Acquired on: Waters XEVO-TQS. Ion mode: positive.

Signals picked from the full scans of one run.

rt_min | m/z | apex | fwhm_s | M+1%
7.26 | 634.336 | 1.2e8 | 10 | -
7.26 | 634.528 | 1.2e8 | 8 | -
7.26 | 590.544 | 1.2e8 | 8 | -
7.26 | 634.400 | 1.2e8 | 10 | -
7.26 | 634.272 | 1.2e8 | 10 | -
7.26 | 590.096 | 1.2e8 | 8 | -
7.26 | 634.208 | 1.1e8 | 8 | -
7.26 | 590.032 | 1.1e8 | 8 | -
7.26 | 590.608 | 1.1e8 | 8 | -
7.26 | 546.432 | 1.1e8 | 8 | -
7.26 | 361.907 | 1.1e8 | 35 | -
7.26 | 362.035 | 1.1e8 | 131 | -
7.26 | 361.971 | 1.1e8 | 128 | -
7.26 | 546.304 | 1.1e8 | 8 | -
7.26 | 546.176 | 1.1e8 | 8 | -
7.26 | 634.080 | 1.1e8 | 8 | -
7.26 | 634.592 | 1.0e8 | 10 | -
7.26 | 546.112 | 1.0e8 | 8 | -
7.29 | 546.496 | 1.1e8 | 8 | -
7.29 | 546.368 | 1.1e8 | 8 | -
7.29 | 546.240 | 1.0e8 | 8 | -
7.39 | 359.538 | 1.3e8 | 169 | -
7.39 | 787.218 | 1.3e8 | 137 | -
7.39 | 787.154 | 1.3e8 | 137 | -
7.39 | 361.395 | 1.3e8 | 169 | -
7.39 | 786.130 | 1.3e8 | 135 | -
7.39 | 786.194 | 1.3e8 | 135 | -
7.39 | 786.706 | 1.3e8 | 135 | -
7.39 | 786.642 | 1.3e8 | 137 | -
7.39 | 786.258 | 1.3e8 | 137 | -
7.39 | 786.322 | 1.3e8 | 135 | -
7.39 | 786.386 | 1.3e8 | 137 | -
7.39 | 786.450 | 1.3e8 | 137 | -
7.39 | 786.578 | 1.3e8 | 137 | -
7.39 | 786.514 | 1.3e8 | 135 | -
7.43 | 787.090 | 1.3e8 | 135 | -
7.43 | 360.498 | 1.3e8 | 169 | -
7.49 | 787.282 | 1.3e8 | 137 | -
7.49 | 361.331 | 1.3e8 | 169 | -
7.49 | 786.770 | 1.3e8 | 135 | -
7.53 | 732.033 | 1.3e8 | 8 | -
7.53 | 776.655 | 1.3e8 | 8 | -
7.53 | 776.591 | 1.3e8 | 8 | -
7.53 | 776.527 | 1.3e8 | 8 | -
7.53 | 776.463 | 1.3e8 | 8 | -
7.53 | 776.399 | 1.3e8 | 8 | -
7.53 | 776.335 | 1.3e8 | 8 | -
7.53 | 776.271 | 1.3e8 | 8 | -
7.53 | 776.207 | 1.3e8 | 8 | -
7.53 | 776.143 | 1.3e8 | 8 | -
7.53 | 776.079 | 1.3e8 | 8 | -
7.53 | 776.015 | 1.3e8 | 8 | -
7.53 | 786.962 | 1.3e8 | 131 | -
7.53 | 787.026 | 1.3e8 | 131 | -
7.53 | 787.346 | 1.3e8 | 137 | -
7.53 | 787.410 | 1.3e8 | 137 | -
7.53 | 787.474 | 1.3e8 | 133 | -
7.53 | 787.538 | 1.3e8 | 135 | -
7.53 | 786.898 | 1.3e8 | 131 | -
7.53 | 776.975 | 1.3e8 | 6 | -
7.53 | 777.167 | 1.3e8 | 6 | -
7.53 | 786.706 | 1.3e8 | 135 | -
7.53 | 361.266 | 1.3e8 | 169 | -
7.53 | 786.834 | 1.3e8 | 128 | -
7.53 | 732.673 | 1.3e8 | 8 | -
7.53 | 776.719 | 1.3e8 | 6 | -
7.53 | 776.783 | 1.3e8 | 6 | -
7.53 | 819.933 | 1.3e8 | 6 | -
7.53 | 775.951 | 1.3e8 | 8 | -
7.53 | 776.911 | 1.3e8 | 8 | -
7.53 | 732.737 | 1.3e8 | 8 | -
7.53 | 777.295 | 1.3e8 | 6 | -
7.53 | 776.847 | 1.3e8 | 6 | -
7.53 | 731.969 | 1.3e8 | 8 | -
7.56 | 732.545 | 1.3e8 | 8 | -
7.56 | 732.481 | 1.3e8 | 8 | -
7.56 | 732.353 | 1.3e8 | 8 | -
7.56 | 732.161 | 1.3e8 | 8 | -
7.56 | 787.602 | 1.3e8 | 131 | -
7.56 | 786.066 | 1.3e8 | 131 | -
7.56 | 360.498 | 1.3e8 | 169 | -
7.56 | 732.289 | 1.3e8 | 8 | -
7.56 | 732.225 | 1.3e8 | 8 | -
7.56 | 732.417 | 1.3e8 | 8 | -
7.56 | 732.097 | 1.3e8 | 8 | -
7.56 | 732.609 | 1.3e8 | 8 | -
7.56 | 731.905 | 1.1e8 | 8 | -
7.60 | 760.458 | 1.3e8 | 124 | -
7.60 | 760.394 | 1.3e8 | 124 | -
7.60 | 760.330 | 1.3e8 | 135 | -
7.60 | 760.266 | 1.3e8 | 135 | -
7.60 | 760.202 | 1.3e8 | 133 | -
7.60 | 760.138 | 1.3e8 | 126 | -
7.60 | 760.522 | 1.3e8 | 122 | -
7.60 | 358.449 | 1.3e8 | 167 | -
7.60 | 760.714 | 1.3e8 | 120 | -
7.60 | 760.650 | 1.3e8 | 118 | -
7.60 | 760.586 | 1.3e8 | 120 | -
7.60 | 787.731 | 1.3e8 | 131 | -
7.60 | 787.795 | 1.3e8 | 128 | -
7.60 | 787.858 | 1.3e8 | 122 | -
7.60 | 787.923 | 1.3e8 | 124 | -
7.60 | 787.666 | 1.3e8 | 131 | -
7.60 | 786.002 | 1.3e8 | 120 | -
7.63 | 760.074 | 1.3e8 | 118 | -
7.63 | 761.290 | 1.3e8 | 88 | -
7.63 | 761.226 | 1.3e8 | 88 | -
7.63 | 761.162 | 1.3e8 | 90 | -
7.63 | 760.970 | 1.3e8 | 90 | -
7.63 | 760.906 | 1.3e8 | 90 | -
7.63 | 760.842 | 1.3e8 | 92 | -
7.63 | 760.778 | 1.3e8 | 100 | -
7.63 | 787.987 | 1.3e8 | 122 | -
7.63 | 788.051 | 1.3e8 | 122 | -
7.63 | 788.499 | 1.3e8 | 122 | -
7.63 | 788.115 | 1.3e8 | 122 | -
7.63 | 788.179 | 1.3e8 | 122 | -
7.63 | 788.243 | 1.3e8 | 122 | -
7.63 | 788.307 | 1.3e8 | 122 | -
7.63 | 788.371 | 1.3e8 | 122 | -
7.66 | 788.435 | 1.3e8 | 122 | -
7.66 | 788.563 | 1.3e8 | 120 | -
7.66 | 788.627 | 1.3e8 | 112 | -
7.70 | 359.538 | 1.3e8 | 169 | -
7.70 | 761.418 | 1.3e8 | 86 | -
7.70 | 761.354 | 1.3e8 | 86 | -
7.70 | 761.098 | 1.3e8 | 88 | -
7.70 | 761.034 | 1.3e8 | 90 | -
7.73 | 761.546 | 1.3e8 | 84 | -
7.73 | 361.395 | 1.3e8 | 169 | -
7.77 | 361.459 | 1.3e8 | 165 | -
7.80 | 761.482 | 1.3e8 | 84 | -
7.80 | 788.691 | 1.3e8 | 112 | -
7.80 | 788.755 | 1.3e8 | 110 | -
7.80 | 785.938 | 1.3e8 | 106 | -
7.80 | 360.498 | 1.3e8 | 169 | -
7.83 | 760.010 | 1.3e8 | 90 | -
7.83 | 761.610 | 1.3e8 | 69 | -
7.83 | 788.819 | 1.3e8 | 110 | -
7.83 | 788.883 | 1.3e8 | 110 | -
7.90 | 789.139 | 1.3e8 | 104 | -
7.90 | 789.203 | 1.3e8 | 104 | -
7.90 | 788.947 | 1.3e8 | 106 | -
7.90 | 789.011 | 1.3e8 | 106 | -
7.94 | 789.267 | 1.3e8 | 104 | -
7.94 | 789.075 | 1.3e8 | 104 | -
7.97 | 358.449 | 1.3e8 | 167 | -
7.97 | 761.674 | 1.3e8 | 67 | -
7.97 | 761.866 | 1.3e8 | 55 | -
7.97 | 761.802 | 1.3e8 | 63 | -
7.97 | 761.738 | 1.3e8 | 63 | -
7.97 | 734.529 | 1.3e8 | 37 | -
7.97 | 734.401 | 1.2e8 | 45 | -
7.97 | 734.273 | 1.2e8 | 35 | -
7.97 | 734.337 | 1.2e8 | 41 | -
7.97 | 734.657 | 1.2e8 | 39 | -
8.00 | 808.473 | 1.3e8 | 61 | -
8.00 | 808.537 | 1.3e8 | 61 | -
8.00 | 808.601 | 1.3e8 | 63 | -
8.00 | 808.665 | 1.3e8 | 61 | -
8.00 | 808.409 | 1.3e8 | 63 | -
8.00 | 762.186 | 1.3e8 | 49 | -
8.00 | 762.058 | 1.3e8 | 49 | -
8.00 | 815.451 | 1.3e8 | 100 | -
8.00 | 815.515 | 1.3e8 | 100 | -
8.00 | 815.579 | 1.3e8 | 100 | -
8.00 | 813.339 | 1.3e8 | 100 | -
8.00 | 813.403 | 1.3e8 | 102 | -
8.00 | 813.467 | 1.3e8 | 102 | -
8.00 | 813.531 | 1.3e8 | 100 | -
8.00 | 813.595 | 1.3e8 | 100 | -
8.00 | 813.723 | 1.3e8 | 98 | -
8.00 | 813.275 | 1.3e8 | 102 | -
8.00 | 761.994 | 1.3e8 | 51 | -
8.00 | 789.331 | 1.3e8 | 102 | -
8.00 | 734.465 | 1.2e8 | 37 | -
8.00 | 734.593 | 1.2e8 | 41 | -
8.00 | 734.209 | 1.1e8 | 41 | -
8.00 | 762.506 | 1.1e8 | 47 | -
8.00 | 734.721 | 1.0e8 | 41 | -
8.00 | 734.145 | 1.0e8 | 41 | -
8.04 | 761.930 | 1.3e8 | 55 | -
8.04 | 815.323 | 1.3e8 | 100 | -
8.07 | 759.946 | 1.3e8 | 65 | -
8.07 | 359.538 | 1.3e8 | 169 | -
8.07 | 789.459 | 1.3e8 | 100 | -
8.07 | 361.459 | 1.3e8 | 165 | -
8.07 | 360.434 | 1.3e8 | 167 | -
8.07 | 759.882 | 9.8e7 | 57 | -
8.11 | 814.299 | 1.3e8 | 98 | -
8.11 | 815.195 | 1.3e8 | 98 | -
8.11 | 815.387 | 1.3e8 | 100 | -
8.11 | 815.643 | 1.3e8 | 98 | -
8.11 | 815.707 | 1.3e8 | 98 | -
8.11 | 813.659 | 1.3e8 | 100 | -
8.11 | 813.211 | 1.3e8 | 102 | -
8.11 | 789.395 | 1.3e8 | 100 | -
8.11 | 762.314 | 1.3e8 | 45 | -
8.11 | 762.378 | 1.3e8 | 47 | -
8.11 | 812.186 | 1.3e8 | 84 | -
8.11 | 762.570 | 1.0e8 | 43 | -
8.14 | 814.171 | 1.3e8 | 98 | -
8.14 | 814.363 | 1.3e8 | 98 | -
8.14 | 815.259 | 1.3e8 | 100 | -
8.14 | 813.147 | 1.3e8 | 98 | -
8.14 | 789.523 | 1.3e8 | 98 | -
8.14 | 789.587 | 1.3e8 | 98 | -
8.14 | 785.874 | 1.3e8 | 90 | -
8.14 | 361.523 | 1.3e8 | 165 | -
8.14 | 359.602 | 1.3e8 | 167 | -
8.14 | 762.122 | 1.3e8 | 55 | -
8.14 | 762.250 | 1.3e8 | 47 | -
8.14 | 812.250 | 1.3e8 | 86 | -
8.14 | 762.442 | 1.2e8 | 45 | -
8.14 | 812.122 | 1.1e8 | 82 | -
8.14 | 790.163 | 9.9e7 | 92 | -
8.17 | 813.787 | 1.3e8 | 96 | -
8.17 | 812.826 | 1.2e8 | 75 | -
8.17 | 785.810 | 1.2e8 | 65 | -
8.17 | 812.890 | 1.1e8 | 75 | -
8.21 | 815.579 | 1.3e8 | 100 | -
8.24 | 358.449 | 1.3e8 | 167 | -
8.24 | 814.235 | 1.3e8 | 98 | -
8.24 | 812.954 | 1.1e8 | 82 | -
8.31 | 809.305 | 1.3e8 | 57 | -
8.31 | 813.915 | 1.3e8 | 96 | -
8.31 | 814.491 | 1.3e8 | 96 | -
8.31 | 814.555 | 1.3e8 | 94 | -
8.31 | 789.587 | 1.3e8 | 98 | -
8.31 | 144.893 | 1.3e8 | 135 | -
8.31 | 144.829 | 1.3e8 | 135 | -
8.31 | 360.434 | 1.3e8 | 167 | -
8.34 | 808.409 | 1.3e8 | 63 | -
8.34 | 808.473 | 1.3e8 | 61 | -
8.34 | 808.537 | 1.3e8 | 61 | -
8.34 | 808.601 | 1.3e8 | 63 | -
8.34 | 808.665 | 1.3e8 | 61 | -
8.34 | 808.729 | 1.3e8 | 57 | -
8.34 | 808.345 | 1.3e8 | 61 | -
8.34 | 808.089 | 1.3e8 | 49 | -
8.34 | 808.153 | 1.3e8 | 55 | -
8.34 | 808.217 | 1.3e8 | 59 | -
8.34 | 808.281 | 1.3e8 | 65 | -
8.34 | 808.793 | 1.3e8 | 53 | -
8.34 | 808.857 | 1.3e8 | 51 | -
8.34 | 809.177 | 1.3e8 | 61 | -
8.34 | 809.241 | 1.3e8 | 59 | -
8.34 | 809.369 | 1.3e8 | 55 | -
8.34 | 809.433 | 1.3e8 | 55 | -
8.34 | 814.107 | 1.3e8 | 96 | -
8.34 | 814.427 | 1.3e8 | 96 | -
8.34 | 815.835 | 1.3e8 | 94 | -
8.34 | 813.851 | 1.3e8 | 94 | -
8.34 | 815.195 | 1.3e8 | 98 | -
8.34 | 815.643 | 1.3e8 | 98 | -
8.34 | 815.707 | 1.3e8 | 98 | -
8.34 | 815.771 | 1.3e8 | 94 | -
8.34 | 812.506 | 1.3e8 | 86 | -
8.34 | 145.085 | 1.3e8 | 137 | -
8.34 | 144.957 | 1.3e8 | 137 | -
8.34 | 812.442 | 1.3e8 | 86 | -
8.34 | 812.378 | 1.3e8 | 84 | -
8.34 | 812.570 | 1.3e8 | 73 | -
8.34 | 812.314 | 1.3e8 | 88 | -
8.34 | 812.634 | 1.3e8 | 73 | -
8.34 | 808.025 | 1.3e8 | 45 | -
8.34 | 812.698 | 1.2e8 | 73 | -
8.34 | 812.762 | 1.2e8 | 75 | -
8.38 | 808.921 | 1.3e8 | 47 | -
8.38 | 808.985 | 1.3e8 | 47 | -
8.38 | 809.113 | 1.3e8 | 57 | -
8.38 | 809.497 | 1.3e8 | 55 | -
8.38 | 809.561 | 1.3e8 | 53 | -
8.38 | 809.625 | 1.3e8 | 53 | -
8.38 | 809.689 | 1.3e8 | 49 | -
8.38 | 813.979 | 1.3e8 | 94 | -
8.38 | 814.619 | 1.3e8 | 92 | -
8.38 | 789.651 | 1.3e8 | 96 | -
8.38 | 789.715 | 1.3e8 | 90 | -
8.38 | 144.701 | 1.3e8 | 135 | -
8.38 | 359.602 | 1.3e8 | 167 | -
8.38 | 789.779 | 1.3e8 | 90 | -
8.38 | 809.753 | 1.3e8 | 47 | -
8.38 | 809.817 | 1.3e8 | 49 | -
8.38 | 809.945 | 1.0e8 | 43 | -
8.38 | 810.009 | 1.0e8 | 47 | -
8.38 | 810.074 | 1.0e8 | 45 | -
8.41 | 814.043 | 1.3e8 | 94 | -
8.41 | 145.213 | 1.3e8 | 135 | -
8.41 | 145.149 | 1.3e8 | 135 | -
8.41 | 145.021 | 1.3e8 | 137 | -
8.41 | 144.765 | 1.3e8 | 135 | -
8.41 | 359.858 | 1.3e8 | 163 | -
8.41 | 789.843 | 1.3e8 | 88 | -
8.41 | 604.629 | 1.1e8 | 35 | -
8.41 | 789.907 | 1.1e8 | 90 | -
8.41 | 744.389 | 1.0e8 | 33 | -
8.41 | 744.325 | 1.0e8 | 33 | -
8.41 | 744.453 | 1.0e8 | 31 | -
8.41 | 744.517 | 1.0e8 | 33 | -
8.41 | 744.581 | 1.0e8 | 35 | -
8.41 | 789.971 | 1.0e8 | 90 | -
8.45 | 809.049 | 1.3e8 | 55 | -
8.45 | 814.683 | 1.3e8 | 90 | -
8.45 | 361.523 | 1.3e8 | 165 | -
8.45 | 630.558 | 1.2e8 | 27 | -
8.45 | 604.501 | 1.2e8 | 35 | -
8.45 | 604.373 | 1.2e8 | 35 | -
8.45 | 630.494 | 1.2e8 | 27 | -
8.45 | 604.437 | 1.1e8 | 35 | -
8.45 | 604.565 | 1.1e8 | 35 | -
8.45 | 630.622 | 1.1e8 | 24 | -
8.45 | 604.309 | 1.1e8 | 39 | -
8.45 | 630.686 | 1.1e8 | 24 | -
8.45 | 604.693 | 1.0e8 | 35 | -
8.45 | 604.757 | 1.0e8 | 31 | -
8.48 | 359.666 | 1.3e8 | 165 | -
8.48 | 810.202 | 1.3e8 | 47 | -
8.48 | 810.266 | 1.2e8 | 47 | -
8.48 | 810.330 | 1.2e8 | 49 | -
8.48 | 810.138 | 1.2e8 | 45 | -
8.48 | 809.882 | 1.2e8 | 47 | -
8.48 | 810.394 | 1.2e8 | 47 | -
8.48 | 604.245 | 1.1e8 | 43 | -
8.48 | 630.238 | 1.1e8 | 27 | -
8.48 | 630.302 | 1.0e8 | 27 | -
8.48 | 630.366 | 1.0e8 | 31 | -
8.48 | 604.181 | 1.0e8 | 43 | -
8.48 | 630.430 | 1.0e8 | 27 | -
8.48 | 810.522 | 1.0e8 | 49 | -
8.48 | 810.458 | 9.9e7 | 49 | -
8.51 | 359.730 | 1.3e8 | 165 | -
8.51 | 361.779 | 1.2e8 | 96 | -
8.55 | 144.765 | 1.3e8 | 135 | -
8.55 | 361.843 | 1.0e8 | 102 | -
8.55 | 631.135 | 9.8e7 | 20 | -
8.58 | 814.683 | 1.3e8 | 90 | -
8.58 | 814.747 | 1.3e8 | 90 | -
8.58 | 814.619 | 1.3e8 | 92 | -
8.58 | 145.085 | 1.3e8 | 137 | -
8.58 | 361.715 | 1.3e8 | 77 | -
8.62 | 145.149 | 1.3e8 | 135 | -
8.62 | 144.957 | 1.3e8 | 137 | -
8.62 | 144.829 | 1.3e8 | 135 | -
8.65 | 358.449 | 1.3e8 | 167 | -
8.65 | 144.701 | 1.3e8 | 135 | -
8.68 | 815.131 | 1.3e8 | 96 | -
8.68 | 145.277 | 1.3e8 | 131 | -
8.68 | 145.213 | 1.3e8 | 135 | -
8.68 | 144.509 | 1.3e8 | 110 | -
8.68 | 144.573 | 1.3e8 | 133 | -
8.68 | 144.637 | 1.3e8 | 135 | -
8.72 | 814.811 | 1.3e8 | 86 | -
8.72 | 814.875 | 1.3e8 | 86 | -
8.72 | 815.835 | 1.3e8 | 94 | -
8.72 | 815.899 | 1.3e8 | 92 | -
8.72 | 815.963 | 1.3e8 | 92 | -
8.72 | 815.771 | 1.3e8 | 94 | -
8.72 | 813.082 | 1.3e8 | 94 | -
8.72 | 846.629 | 1.3e8 | 51 | -
8.72 | 846.501 | 1.2e8 | 51 | -
8.75 | 815.003 | 1.3e8 | 84 | -
8.75 | 147.070 | 1.3e8 | 80 | -
8.75 | 358.385 | 1.3e8 | 163 | -
8.79 | 146.942 | 1.3e8 | 82 | -
8.79 | 816.027 | 1.3e8 | 90 | -
8.79 | 813.018 | 1.2e8 | 86 | -
8.82 | 815.067 | 1.3e8 | 88 | -
8.82 | 816.091 | 1.3e8 | 88 | -
8.82 | 269.125 | 1.0e8 | 24 | -
8.82 | 269.253 | 9.8e7 | 24 | -
8.85 | 816.732 | 1.3e8 | 84 | -
8.85 | 816.668 | 1.3e8 | 86 | -
8.85 | 816.604 | 1.3e8 | 86 | -
8.85 | 816.540 | 1.3e8 | 88 | -
8.85 | 816.476 | 1.3e8 | 90 | -
8.85 | 816.411 | 1.3e8 | 90 | -
8.85 | 816.348 | 1.3e8 | 92 | -
8.85 | 816.284 | 1.3e8 | 96 | -
8.85 | 816.219 | 1.3e8 | 94 | -
8.85 | 816.155 | 1.3e8 | 94 | -
8.85 | 816.796 | 1.3e8 | 84 | -
8.85 | 361.523 | 1.3e8 | 165 | -
8.85 | 816.860 | 1.3e8 | 84 | -
8.85 | 816.924 | 1.3e8 | 82 | -
8.85 | 817.244 | 1.2e8 | 39 | -
8.85 | 817.180 | 1.1e8 | 63 | -
8.85 | 817.308 | 1.1e8 | 39 | -
8.85 | 816.988 | 1.1e8 | 80 | -
8.85 | 817.372 | 1.1e8 | 63 | -
8.85 | 817.116 | 1.1e8 | 63 | -
8.85 | 817.052 | 1.1e8 | 69 | -
8.85 | 817.436 | 1.0e8 | 67 | -
8.89 | 789.395 | 1.3e8 | 100 | -
8.89 | 359.666 | 1.3e8 | 165 | -
8.89 | 359.602 | 1.3e8 | 167 | -
8.89 | 147.326 | 1.2e8 | 59 | -
8.89 | 576.011 | 1.2e8 | 47 | -
8.89 | 147.390 | 1.1e8 | 55 | -
8.96 | 815.131 | 1.3e8 | 96 | -
